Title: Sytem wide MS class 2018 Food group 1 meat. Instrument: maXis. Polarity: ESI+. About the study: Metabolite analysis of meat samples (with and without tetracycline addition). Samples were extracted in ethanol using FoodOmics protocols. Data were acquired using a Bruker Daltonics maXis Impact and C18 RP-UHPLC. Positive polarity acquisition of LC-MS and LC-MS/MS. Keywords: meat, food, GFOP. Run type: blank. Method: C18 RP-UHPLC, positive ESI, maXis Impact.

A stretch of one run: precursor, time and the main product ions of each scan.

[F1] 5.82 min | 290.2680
mz: [88.0764, 118.0849, 242.2498, 243.2504, 272.2593, 290.2685]
height: [110, 53, 1000, 52, 73, 400]

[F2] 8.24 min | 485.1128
mz: [485.1136]
height: [1000]

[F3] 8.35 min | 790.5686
mz: [184.0732, 198.9749, 603.5374, 604.5405, 731.4958, 732.5062, 788.6127, 790.5682]
height: [1000, 67, 149, 65, 148, 63, 56, 70]

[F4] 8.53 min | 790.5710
mz: [146.9815, 184.0738, 603.5334, 604.5353, 731.4953]
height: [148, 1000, 142, 48, 185]

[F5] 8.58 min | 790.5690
mz: [146.9845, 184.0742, 603.5336, 604.5350, 607.4956, 731.4966, 732.5079, 788.6264, 790.5718]
height: [57, 1000, 132, 55, 55, 102, 61, 68, 106]

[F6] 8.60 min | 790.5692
mz: [146.9823, 184.0743, 185.0775, 198.9736, 603.5383, 604.5433, 731.5000, 790.5670]
height: [109, 1000, 51, 60, 157, 92, 76, 101]

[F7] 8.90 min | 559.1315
mz: [559.1302, 559.4160]
height: [1000, 50]

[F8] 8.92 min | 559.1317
mz: [223.0639, 225.0373, 226.0448, 287.0114, 357.0745, 559.1320]
height: [9, 12, 11, 15, 10, 1000]

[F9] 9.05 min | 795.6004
mz: [124.9972, 146.9834, 184.0739, 185.0793, 195.0033, 235.0836, 792.5698, 793.4951]
height: [49, 57, 1000, 42, 46, 90, 54, 148]

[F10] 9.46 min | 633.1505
mz: [633.1506]
height: [1000]

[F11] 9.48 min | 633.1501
mz: [223.0669, 226.9496, 299.0579, 301.0592, 329.2400, 356.0766, 357.0719, 373.0997, 633.1502]
height: [6, 6, 6, 8, 10, 12, 13, 7, 1000]

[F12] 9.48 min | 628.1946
mz: [167.0561, 223.0629, 224.0659, 225.0450, 266.9960, 281.0509, 285.0115, 286.0090, 287.0105, 297.0827, 299.0605, 300.0622, 301.0624, 355.0696, 356.0703, 357.0700, 359.0265, 360.0187, 361.0255, 371.1017, 372.0989, 373.0922]
height: [74, 528, 138, 238, 91, 136, 448, 65, 61, 106, 512, 185, 98, 1000, 289, 79, 211, 70, 60, 231, 68, 82]

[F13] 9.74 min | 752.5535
mz: [125.0003, 146.9805, 184.0735, 185.0775, 570.5195, 577.5228, 578.5259, 694.5105, 695.5095, 752.5611]
height: [41, 54, 1000, 58, 78, 101, 44, 112, 68, 53]

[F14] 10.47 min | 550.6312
mz: [184.8904, 550.6316]
height: [62, 1000]

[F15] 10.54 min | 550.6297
mz: [184.8861, 550.6313]
height: [31, 1000]

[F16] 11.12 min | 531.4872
mz: [90.9750, 158.9637, 226.9526, 529.3160, 529.3576, 531.4874]
height: [87, 125, 73, 55, 107, 1000]

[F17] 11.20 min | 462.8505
mz: [90.9760, 127.0394, 158.9656, 339.2215, 461.2822]
height: [731, 593, 1000, 772, 724]

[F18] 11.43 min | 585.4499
mz: [90.9769, 226.9515, 243.9470, 529.3841, 582.3267, 583.3969, 585.4500]
height: [43, 57, 48, 75, 38, 54, 1000]

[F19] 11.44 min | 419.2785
mz: [293.1385, 321.1451, 417.2510, 419.2747]
height: [41, 102, 35, 1000]

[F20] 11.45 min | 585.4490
mz: [90.9770, 158.9655, 529.3864, 582.8378, 583.3219, 583.3837, 585.4491]
height: [27, 33, 49, 30, 31, 32, 1000]

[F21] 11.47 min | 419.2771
mz: [80.9480, 146.9807, 321.1458, 419.2784]
height: [43, 65, 84, 1000]

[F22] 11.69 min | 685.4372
mz: [683.4313, 685.4373]
height: [5, 1000]

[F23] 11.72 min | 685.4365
mz: [685.4366]
height: [1000]

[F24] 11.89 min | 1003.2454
mz: [226.9530, 299.0649, 300.0633, 355.0697, 356.0724, 357.0684, 359.0296, 360.0307, 361.0216, 371.1016, 372.1046, 373.1029, 429.0858, 430.0909, 431.0883, 445.1213, 1003.2458]
height: [40, 48, 44, 146, 69, 49, 78, 35, 29, 32, 37, 37, 46, 54, 39, 49, 1000]

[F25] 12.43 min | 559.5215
mz: [158.9652, 559.5200]
height: [75, 1000]
